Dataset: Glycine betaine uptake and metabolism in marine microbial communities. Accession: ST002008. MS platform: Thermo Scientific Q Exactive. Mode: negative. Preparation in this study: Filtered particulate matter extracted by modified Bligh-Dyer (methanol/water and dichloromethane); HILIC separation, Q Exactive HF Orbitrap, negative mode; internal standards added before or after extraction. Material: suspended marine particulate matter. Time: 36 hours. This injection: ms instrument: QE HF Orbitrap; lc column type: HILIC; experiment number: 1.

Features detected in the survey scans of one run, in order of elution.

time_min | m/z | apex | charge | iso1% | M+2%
16.90 | 91.0290 | 1.3e6 | - | - | -
16.90 | 145.0511 | 1.2e6 | - | - | -
16.90 | 60.9832 | 1.1e6 | - | - | -
16.90 | 122.0350 | 1.0e6 | - | - | -
16.90 | 136.0507 | 9.8e5 | - | - | -
16.90 | 163.0618 | 9.0e5 | - | - | -
16.90 | 131.0353 | 8.5e5 | - | - | -
16.90 | 92.0243 | 7.9e5 | - | - | -
16.90 | 148.0508 | 7.8e5 | - | - | -
16.91 | 61.0005 | 1.2e6 | - | - | -
16.92 | 60.9949 | 3.3e6 | 1 | 7 | -
16.92 | 60.9889 | 2.6e6 | - | - | -
16.92 | 60.9667 | 8.0e5 | - | - | -
16.96 | 107.0352 | 2.3e6 | - | - | -
16.96 | 132.0557 | 9.0e5 | - | - | -
16.98 | 60.0079 | 2.7e6 | - | - | -
17.02 | 132.0557 | 1.4e6 | - | - | -
17.04 | 107.0352 | 2.3e6 | - | - | -
17.04 | 83.0239 | 2.1e6 | - | - | -
17.06 | 60.9957 | 5.9e6 | 1 | 2 | -
17.06 | 60.9884 | 5.8e6 | - | - | -
17.06 | 60.9890 | 1.9e6 | - | - | -
17.06 | 60.9835 | 9.6e5 | - | - | -
17.08 | 60.9883 | 5.3e6 | 1 | 2 | -
17.08 | 60.9891 | 2.6e6 | 1 | 4 | -
17.08 | 60.9830 | 1.4e6 | - | - | -
17.08 | 60.9668 | 8.4e5 | - | - | -
17.09 | 61.0006 | 1.5e6 | - | - | -
17.09 | 60.9947 | 1.7e6 | - | - | -
17.10 | 60.9880 | 4.9e6 | 1 | 2 | -
17.10 | 107.0352 | 3.5e6 | - | - | -
17.10 | 83.0239 | 2.8e6 | - | - | -
17.10 | 109.0396 | 2.8e6 | - | - | -
17.10 | 132.0557 | 1.7e6 | - | - | -
17.10 | 91.0290 | 1.4e6 | - | - | -
17.10 | 145.0511 | 1.2e6 | - | - | -
17.10 | 68.0129 | 9.4e5 | - | - | -
17.10 | 92.0243 | 8.4e5 | - | - | -
17.10 | 65.0133 | 8.1e5 | - | - | -
17.11 | 60.9885 | 3.9e6 | 1 | 3 | -
